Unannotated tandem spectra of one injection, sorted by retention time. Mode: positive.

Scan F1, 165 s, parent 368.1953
# minor [below 5%]
176.1056	260.9192	284.1470
# moderate [5-30%]
283.1417
# major [above 30% of base peak]
368.1935

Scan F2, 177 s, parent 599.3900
# minor [below 5%]
386.2624
# moderate [5-30%]
84.0805	123.1158	128.1043	129.1025	166.1577	184.1675	202.1067	298.2014	299.2065	302.1940	416.2297
# major [above 30% of base peak]
102.0915	216.1211	385.2725	599.3904

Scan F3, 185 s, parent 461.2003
# minor [below 5%]
202.1059
# moderate [5-30%]
459.1829
# major [above 30% of base peak]
461.2003

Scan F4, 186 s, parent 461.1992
# moderate [5-30%]
459.1848
# major [above 30% of base peak]
461.1988

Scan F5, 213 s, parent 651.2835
# minor [below 5%]
84.0807
# moderate [5-30%]
129.1027	649.2696
# major [above 30% of base peak]
651.2834

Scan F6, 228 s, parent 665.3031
# moderate [5-30%]
129.0997	622.0329	663.2795
# major [above 30% of base peak]
665.2991

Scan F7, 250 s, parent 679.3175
# minor [below 5%]
489.2360
# major [above 30% of base peak]
679.3154

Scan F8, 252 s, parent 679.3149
# minor [below 5%]
86.0980	120.0811	677.3044
# moderate [5-30%]
129.1042
# major [above 30% of base peak]
679.3157

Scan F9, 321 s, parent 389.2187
# major [above 30% of base peak]
389.2205

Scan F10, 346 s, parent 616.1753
# minor [below 5%]
437.1904	498.1467	555.1625	559.1719
# moderate [5-30%]
557.1612	558.1673	614.1783
# major [above 30% of base peak]
616.1757

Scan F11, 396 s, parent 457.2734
# minor [below 5%]
219.1724	313.1589
# major [above 30% of base peak]
457.2737

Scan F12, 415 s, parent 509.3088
# minor [below 5%]
184.0712
# moderate [5-30%]
339.2899	507.2932
# major [above 30% of base peak]
509.3083

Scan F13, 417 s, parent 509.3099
# minor [below 5%]
339.2824
# moderate [5-30%]
104.1069	184.0695	507.2946
# major [above 30% of base peak]
509.3106

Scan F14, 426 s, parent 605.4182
# minor [below 5%]
473.3005	546.3456	561.2698
# moderate [5-30%]
184.0713	341.3021	342.3045
# major [above 30% of base peak]
605.4168

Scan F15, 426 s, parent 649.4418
# minor [below 5%]
185.0732	646.3933	647.4056
# major [above 30% of base peak]
184.0714	649.4422

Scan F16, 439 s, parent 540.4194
# minor [below 5%]
341.2857	342.3257	367.3430
# moderate [5-30%]
102.0898	104.1066	123.1147	124.1194	283.2589	284.2671	340.2675	341.3181	538.3850	540.4193
# major [above 30% of base peak]
184.0695	340.3173

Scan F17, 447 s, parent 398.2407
# minor [below 5%]
184.0716	313.1997
# moderate [5-30%]
331.2094	337.1980	339.2167
# major [above 30% of base peak]
398.2394

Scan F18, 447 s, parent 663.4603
# moderate [5-30%]
184.0717
# major [above 30% of base peak]
663.4573

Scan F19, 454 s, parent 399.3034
# minor [below 5%]
184.0720	331.2113	337.2061	339.2215	357.2261
# major [above 30% of base peak]
399.3034

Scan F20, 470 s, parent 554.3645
# minor [below 5%]
425.8058	552.3503
# moderate [5-30%]
184.0724
# major [above 30% of base peak]
554.3663

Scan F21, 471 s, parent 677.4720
# major [above 30% of base peak]
184.0709	677.4731

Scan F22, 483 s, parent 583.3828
# minor [below 5%]
184.0686	519.2557
# major [above 30% of base peak]
583.3840

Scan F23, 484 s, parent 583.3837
# minor [below 5%]
264.2616	519.2546	580.3478
# major [above 30% of base peak]
583.3859

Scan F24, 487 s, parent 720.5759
# minor [below 5%]
86.0950	576.4960	718.5703	720.5792
# moderate [5-30%]
146.9787	185.0748	361.2657	542.4825	666.4735
# major [above 30% of base peak]
184.0699

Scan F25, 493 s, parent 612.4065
# minor [below 5%]
157.0997
# moderate [5-30%]
184.0616	609.3547
# major [above 30% of base peak]
612.4051

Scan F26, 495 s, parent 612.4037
# minor [below 5%]
184.0715
# major [above 30% of base peak]
612.4046

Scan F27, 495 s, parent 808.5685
# minor [below 5%]
86.0947	185.0729	603.5276	623.4918	626.5078	627.5222	747.4774	750.4990	751.5104
# moderate [5-30%]
146.9790	625.5054	749.4991	806.5508	808.5684
# major [above 30% of base peak]
184.0696

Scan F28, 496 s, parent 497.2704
# moderate [5-30%]
362.2578	441.2097	442.2127	494.5587	495.5612
# major [above 30% of base peak]
497.2698

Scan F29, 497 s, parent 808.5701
# minor [below 5%]
86.0952	185.0724	604.5248	623.4904	624.4922	629.4697	748.4862	751.5083	753.4559
# moderate [5-30%]
146.9788	603.5244	625.5067	626.5095	627.5217	747.4811	749.4956	750.5011	806.5540	808.5673
# major [above 30% of base peak]
184.0699

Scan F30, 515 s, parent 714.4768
# minor [below 5%]
711.4496
# moderate [5-30%]
575.4913	576.4963	577.5145
# major [above 30% of base peak]
184.0698	714.4706

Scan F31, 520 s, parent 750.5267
# minor [below 5%]
95.0826	105.0695	119.0821	120.9637	123.1144	124.9999	133.0976	146.9794	147.1146	164.0037	330.2745	364.2554	385.2691	388.2863	568.5052	569.4984	577.5091	606.5433	609.5110	610.5185	692.4802	694.4966	747.5852	748.5869
# moderate [5-30%]
185.0737	203.1760	362.2679	387.2820	390.2729	704.4599	747.4958
# major [above 30% of base peak]
184.0689	361.2657

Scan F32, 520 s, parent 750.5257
# minor [below 5%]
95.0835	105.0678	109.0972	119.0808	120.9622	124.9999	131.0830	135.1144	145.0971	146.9781	164.0047	203.1742	269.2176	279.2608	330.2723	363.2727	385.2621	391.2693	568.4911	570.5136	577.5026	606.5441	610.5141	692.4782	704.4598	747.5031	747.5933	748.5275	748.6075
# moderate [5-30%]
185.0717	362.2688	387.2810	390.2687	609.5147
# major [above 30% of base peak]
184.0688	361.2648

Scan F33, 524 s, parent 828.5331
# minor [below 5%]
86.0956	164.9876	226.9445	623.4891	647.4841	649.5005	771.4664	773.5103	826.5784
# moderate [5-30%]
146.9784	185.0724	645.4706	646.4753	769.4634	770.4650	828.5353
# major [above 30% of base peak]
184.0692

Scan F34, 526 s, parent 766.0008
# minor [below 5%]
146.9767	186.0738	226.9487	577.5067	623.4873	625.5098	626.5112	627.5153	707.4860	709.4977	710.5049	762.5839	763.5814
# moderate [5-30%]
185.0716	766.0079
# major [above 30% of base peak]
184.0692

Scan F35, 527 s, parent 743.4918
# minor [below 5%]
146.9774	164.0048	602.5104	603.5209	681.4713	683.4839	703.4509	740.5391
# moderate [5-30%]
185.0732	601.5079	743.4901
# major [above 30% of base peak]
184.0688

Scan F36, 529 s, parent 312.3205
# moderate [5-30%]
88.0744
# major [above 30% of base peak]
312.3189

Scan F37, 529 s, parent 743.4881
# minor [below 5%]
86.0949	185.0726	602.5093	603.5197	681.4677	683.4892
# moderate [5-30%]
601.5062	743.4869
# major [above 30% of base peak]
184.0691

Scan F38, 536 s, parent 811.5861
# minor [below 5%]
86.0943	603.5196	605.5370	625.5038	626.5068	628.5200	750.4920	752.5098
# moderate [5-30%]
146.9781	185.0716	627.5163	749.4889	751.5061	808.5651	809.5641	811.5871
# major [above 30% of base peak]
184.0686

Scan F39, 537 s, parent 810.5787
# minor [below 5%]
86.0949	603.5186	626.5060	628.5187	750.4942	751.5071	752.5114	807.5549
# moderate [5-30%]
146.9781	185.0722	625.5020	627.5189	749.4907	808.5651	810.5809
# major [above 30% of base peak]
184.0685

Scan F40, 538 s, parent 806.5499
# minor [below 5%]
86.0939	185.0721	603.5189	622.4722	623.4849	626.5080	627.5184	745.4607	750.4974	751.5052
# moderate [5-30%]
146.9785	621.4719	625.4988	749.4915	804.5296	806.5497
# major [above 30% of base peak]
184.0687

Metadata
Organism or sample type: Mus musculus
Mass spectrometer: impact
Preparation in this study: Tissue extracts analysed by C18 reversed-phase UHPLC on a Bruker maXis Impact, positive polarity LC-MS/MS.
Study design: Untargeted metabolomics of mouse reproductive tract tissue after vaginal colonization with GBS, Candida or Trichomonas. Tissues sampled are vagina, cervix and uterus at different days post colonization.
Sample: treatment: Trichomonas colonization; material: uterus; method: C18 RP-UHPLC positive maXis Impact
MassIVE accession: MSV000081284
